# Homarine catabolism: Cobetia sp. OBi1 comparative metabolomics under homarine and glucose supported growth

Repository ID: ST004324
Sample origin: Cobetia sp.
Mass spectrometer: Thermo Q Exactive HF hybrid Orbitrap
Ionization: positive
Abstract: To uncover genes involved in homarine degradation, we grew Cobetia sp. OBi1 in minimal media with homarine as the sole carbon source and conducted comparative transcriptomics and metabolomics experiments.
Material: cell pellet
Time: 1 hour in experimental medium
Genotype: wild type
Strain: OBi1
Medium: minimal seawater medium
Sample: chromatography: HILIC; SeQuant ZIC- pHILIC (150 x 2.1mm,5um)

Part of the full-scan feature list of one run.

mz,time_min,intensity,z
250.998,11.98,5.2e4,-
533.257,11.98,4.9e4,-
448.166,11.98,3.1e4,-
261.121,11.98,2.0e4,-
560.079,11.98,1.9e4,-
249.064,11.98,1.5e4,-
474.894,11.98,1.4e4,-
232.959,11.98,1.2e4,-
217.089,11.98,1.2e4,-
218.937,11.98,1.2e4,-
219.048,11.98,1.1e4,-
175.054,11.98,1.0e4,-
164.971,11.98,1.0e4,-
170.100,11.98,9.6e3,-
454.931,11.98,9.4e3,-
376.954,11.98,9.2e3,-
458.025,11.98,8.5e3,-
391.961,11.98,7.4e3,-
140.011,11.99,8.5e4,-
294.962,11.99,3.2e4,-
306.130,11.99,2.8e4,-
246.080,11.99,2.2e4,-
320.083,11.99,2.2e4,-
227.064,11.99,1.8e4,-
138.066,11.99,1.5e4,-
114.559,11.99,9.7e3,-
328.976,11.99,8.8e3,-
151.087,11.99,8.6e3,-
250.093,12.01,5.5e4,-
294.952,12.01,1.3e4,-
179.056,12.01,1.0e4,-
128.107,12.01,8.8e3,-
166.086,12.01,8.0e3,-
128.082,12.01,7.9e3,-
109.102,12.03,9.6e3,-
107.967,12.03,8.5e3,-
203.053,12.05,2.2e4,-
188.958,12.05,1.3e4,-
288.290,12.05,1.0e4,-
154.086,12.05,8.6e3,-
193.095,12.05,8.5e3,-
269.111,12.05,8.2e3,-
206.066,12.05,7.7e3,-
214.990,12.06,1.4e4,-
431.014,12.06,1.2e4,-
214.984,12.06,1.2e4,-
401.140,12.06,1.1e4,-
226.048,12.06,1.0e4,-
322.101,12.06,1.0e4,-
300.119,12.06,7.5e3,-
193.008,12.08,7.9e4,-
145.061,12.08,3.9e4,-
189.005,12.08,1.4e4,-
162.998,12.10,9.2e4,-
167.023,12.10,7.1e4,-
425.044,12.10,3.0e4,-
250.051,12.10,1.7e4,-
305.145,12.10,1.4e4,-
307.032,12.10,1.0e4,-
222.022,12.10,9.8e3,-
392.288,12.10,8.9e3,-
400.148,12.12,3.7e4,-
227.081,12.12,1.9e4,-
211.038,12.12,1.5e4,-
362.024,12.12,1.4e4,-
182.997,12.12,9.2e3,-
339.070,12.13,5.6e4,-
425.002,12.13,3.7e4,-
220.083,12.13,2.7e4,-
337.041,12.13,2.1e4,-
151.012,12.13,1.6e4,-
385.010,12.13,1.4e4,-
361.052,12.13,1.1e4,-
384.979,12.13,1.1e4,-
171.092,12.13,1.1e4,-
178.972,12.13,8.3e3,-
340.042,12.15,6.7e4,-
127.025,12.15,6.2e4,-
341.104,12.15,5.5e4,-
139.052,12.15,5.5e4,-
216.995,12.15,5.2e4,-
369.007,12.15,4.0e4,-
190.057,12.15,3.9e4,-
315.059,12.15,3.4e4,-
102.067,12.15,3.0e4,-
223.057,12.15,2.4e4,-
403.020,12.15,2.3e4,-
184.980,12.15,2.0e4,-
398.994,12.15,1.4e4,-
226.180,12.15,1.1e4,-
472.096,12.15,8.9e3,-
97.029,12.16,4.4e4,-
195.013,12.16,4.1e4,-
111.069,12.18,9.5e4,-
172.024,12.18,2.2e4,-
262.103,12.20,3.8e4,-
652.053,12.20,2.6e4,-
446.985,12.20,1.8e4,-
255.095,12.20,1.3e4,-
362.999,12.20,7.8e3,-
180.087,12.22,7.8e4,-
630.071,12.22,7.5e4,1
342.070,12.22,6.4e4,-
272.088,12.22,3.9e4,-
257.075,12.22,1.1e4,-
216.096,12.22,9.8e3,-
197.008,12.22,9.2e3,-
188.128,12.22,7.3e3,-
354.099,12.23,4.8e4,-
336.048,12.23,4.6e4,-
214.969,12.23,2.6e4,-
155.087,12.23,2.0e4,-
148.080,12.23,1.9e4,-
276.108,12.23,1.5e4,-
227.056,12.23,1.4e4,-
286.249,12.23,1.3e4,-
340.084,12.23,1.1e4,-
150.092,12.23,1.1e4,-
133.064,12.23,1.1e4,-
61.062,12.23,1.0e4,-
72.045,12.23,1.0e4,-
324.061,12.23,9.9e3,-
158.096,12.23,9.7e3,-
156.138,12.23,9.6e3,-
323.057,12.23,9.0e3,-
164.136,12.23,8.3e3,-
357.099,12.23,8.0e3,-
119.061,12.25,9.3e4,-
144.079,12.25,7.9e4,-
268.104,12.25,7.8e4,-
153.090,12.25,7.8e4,-
286.113,12.25,7.1e4,-
112.087,12.25,5.3e4,-
129.066,12.25,5.0e4,-
176.139,12.25,4.9e4,-
144.066,12.25,4.5e4,-
201.135,12.25,4.4e4,-
93.058,12.25,3.9e4,-
155.054,12.25,3.7e4,-
89.071,12.25,3.6e4,-
131.082,12.25,3.5e4,-
140.082,12.25,3.3e4,-
126.066,12.25,3.3e4,-
103.087,12.25,3.1e4,-
80.948,12.25,3.0e4,-
102.067,12.25,3.0e4,-
99.067,12.25,2.5e4,-
100.051,12.25,2.4e4,-
128.082,12.25,2.2e4,-
123.115,12.25,1.8e4,-
152.057,12.25,1.8e4,-
126.103,12.25,1.7e4,-
95.019,12.25,1.7e4,-
60.067,12.25,1.6e4,-
314.146,12.25,1.6e4,-
85.029,12.25,1.3e4,-
273.090,12.25,1.3e4,-
115.051,12.25,1.2e4,-
137.082,12.25,1.1e4,-
178.951,12.25,1.1e4,-
166.087,12.25,1.0e4,-
270.148,12.25,1.0e4,-
151.097,12.25,1.0e4,-
108.056,12.25,9.7e3,-
473.265,12.25,8.4e3,-
226.053,12.25,8.4e3,-
73.065,12.25,7.9e3,-
235.093,12.27,7.9e4,1
212.975,12.27,1.7e4,-
270.965,12.27,1.4e4,-
251.052,12.27,9.0e3,-
192.987,12.27,8.1e3,-
156.150,12.27,7.6e3,-
190.993,12.28,9.7e4,-
300.985,12.28,6.1e4,-
279.003,12.28,4.0e4,-
117.114,12.28,3.1e4,-
292.114,12.28,2.2e4,-
322.967,12.28,2.1e4,-
206.967,12.28,1.4e4,-
248.983,12.28,1.4e4,-
244.191,12.28,1.0e4,-
143.101,12.28,1.0e4,-
152.071,12.28,7.6e3,-
545.150,12.32,2.2e4,-
82.066,12.32,8.2e3,-
379.150,12.33,1.5e4,-
393.120,12.35,4.6e4,-
726.347,12.35,2.3e4,-
588.234,12.35,1.2e4,-
170.100,12.35,9.1e3,-
156.102,12.35,8.2e3,-
376.143,12.37,7.7e4,-
731.303,12.37,3.9e4,-
399.128,12.37,3.4e4,-
481.160,12.37,2.1e4,-
371.187,12.37,2.0e4,-
418.160,12.37,1.9e4,-
730.299,12.37,1.1e4,-
374.085,12.37,9.3e3,-
